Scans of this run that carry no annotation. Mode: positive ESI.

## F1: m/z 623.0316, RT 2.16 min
(331.954,26)
(393.971,32)
(455.988,31)
(475.995,32)
(477.990,56)
(540.006,100)
(558.017,33)
(623.032,91)

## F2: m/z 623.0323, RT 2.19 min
(393.970,33)
(413.979,23)
(455.987,28)
(475.994,30)
(477.989,40)
(540.007,76)
(558.018,21)
(623.033,100)

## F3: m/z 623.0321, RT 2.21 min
(331.954,22)
(393.970,41)
(455.986,25)
(475.996,23)
(477.990,39)
(540.006,87)
(558.018,28)
(623.032,100)

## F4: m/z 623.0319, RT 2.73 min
(393.971,28)
(415.972,21)
(455.990,21)
(475.995,27)
(477.990,40)
(540.006,90)
(558.018,32)
(623.032,100)

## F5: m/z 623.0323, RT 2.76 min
(331.952,22)
(393.970,27)
(413.977,20)
(415.972,20)
(455.989,31)
(475.993,32)
(477.990,46)
(540.006,92)
(558.016,31)
(623.032,100)

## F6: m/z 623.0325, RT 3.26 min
(393.972,33)
(413.975,22)
(455.986,26)
(475.994,19)
(477.990,35)
(540.005,78)
(558.017,25)
(623.032,100)

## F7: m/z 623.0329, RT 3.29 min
(393.970,36)
(413.975,21)
(455.987,27)
(475.992,30)
(477.991,34)
(540.006,70)
(558.017,31)
(623.032,100)

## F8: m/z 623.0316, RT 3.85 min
(331.953,19)
(393.970,29)
(413.975,19)
(415.974,19)
(455.987,34)
(475.993,34)
(477.989,34)
(540.006,91)
(558.017,32)
(623.033,100)

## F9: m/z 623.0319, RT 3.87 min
(393.971,37)
(413.977,26)
(455.986,26)
(475.994,29)
(477.989,46)
(540.007,81)
(558.017,32)
(623.034,100)

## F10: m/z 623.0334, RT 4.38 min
(331.954,22)
(393.971,35)
(413.979,30)
(475.993,33)
(477.988,46)
(540.007,83)
(558.017,33)
(623.033,100)

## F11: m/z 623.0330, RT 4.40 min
(393.970,23)
(475.994,34)
(477.989,32)
(540.006,85)
(558.019,26)
(623.032,100)

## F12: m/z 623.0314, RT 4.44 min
(393.973,27)
(455.988,30)
(475.991,25)
(477.991,34)
(540.007,69)
(558.019,29)
(623.033,100)

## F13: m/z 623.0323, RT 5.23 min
(393.969,26)
(475.995,28)
(477.987,45)
(540.005,83)
(558.017,39)
(623.032,100)

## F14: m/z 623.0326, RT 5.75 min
(475.994,26)
(477.990,25)
(540.007,74)
(558.017,25)
(623.034,100)

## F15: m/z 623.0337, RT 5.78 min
(393.971,36)
(413.976,28)
(475.994,30)
(477.990,41)
(540.007,88)
(558.017,32)
(623.031,100)

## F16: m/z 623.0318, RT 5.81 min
(393.971,43)
(475.993,37)
(477.990,47)
(540.005,100)
(558.018,39)
(623.034,93)

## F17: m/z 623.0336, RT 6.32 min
(393.972,35)
(475.994,42)
(477.988,52)
(540.008,89)
(558.017,37)
(623.033,100)

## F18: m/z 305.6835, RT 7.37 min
(81.044,27)
(84.081,64)
(95.085,46)
(110.071,63)
(191.179,87)
(210.091,100)
(244.071,64)
(246.086,64)
(272.067,30)
(305.684,40)

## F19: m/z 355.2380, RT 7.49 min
(95.086,4)
(138.055,5)
(165.066,100)
(166.050,9)
(166.069,6)
(191.179,7)
(259.123,7)
(355.238,20)

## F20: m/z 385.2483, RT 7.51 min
(163.050,75)
(164.053,7)
(195.076,100)
(196.080,10)
(385.249,30)

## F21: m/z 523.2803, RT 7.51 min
(191.179,3)
(477.275,12)
(478.278,3)
(523.281,100)

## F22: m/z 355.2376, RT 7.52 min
(95.086,5)
(138.055,27)
(165.066,100)
(166.013,12)
(166.050,62)
(191.179,10)
(259.123,5)
(355.238,18)

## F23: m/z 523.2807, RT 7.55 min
(191.178,5)
(305.093,4)
(477.275,11)
(478.276,4)
(523.280,100)

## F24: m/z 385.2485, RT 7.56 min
(163.050,77)
(164.053,7)
(195.076,100)
(196.079,9)
(385.248,26)

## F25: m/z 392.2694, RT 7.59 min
(202.097,88)
(203.101,10)
(392.269,100)

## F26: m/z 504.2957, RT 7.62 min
(191.179,9)
(340.264,5)
(410.713,5)
(422.233,7)
(436.248,14)
(458.289,5)
(504.295,100)

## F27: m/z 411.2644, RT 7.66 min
(95.085,4)
(112.087,8)
(151.050,18)
(191.179,8)
(203.081,20)
(221.092,100)
(222.095,13)
(393.254,5)
(411.265,55)

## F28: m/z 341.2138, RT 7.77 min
(95.086,6)
(119.085,5)
(124.039,5)
(151.050,100)
(152.053,6)
(189.055,19)
(203.070,7)
(245.080,5)
(259.133,4)
(339.195,12)
(341.217,50)

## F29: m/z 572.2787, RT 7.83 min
(124.086,4)
(466.228,8)
(467.236,13)
(468.236,5)
(540.252,100)
(541.256,33)
(542.255,9)
(572.278,97)

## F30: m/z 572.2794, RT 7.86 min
(95.085,4)
(185.098,5)
(191.179,7)
(451.207,5)
(466.229,10)
(467.237,14)
(468.239,4)
(528.289,5)
(540.254,99)
(541.256,35)
(542.256,9)
(572.279,100)

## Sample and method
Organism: Dactylospongia (sponge)
Preparation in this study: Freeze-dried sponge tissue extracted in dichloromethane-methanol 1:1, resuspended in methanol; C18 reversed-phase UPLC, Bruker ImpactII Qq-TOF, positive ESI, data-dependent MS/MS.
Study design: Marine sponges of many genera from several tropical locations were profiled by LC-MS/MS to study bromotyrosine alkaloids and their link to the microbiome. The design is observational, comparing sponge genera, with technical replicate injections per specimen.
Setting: Solomon Islands
Method: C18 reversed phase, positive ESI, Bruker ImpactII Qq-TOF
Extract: dichloromethane-methanol (1:1)
Material: frozen sponge tissue
Data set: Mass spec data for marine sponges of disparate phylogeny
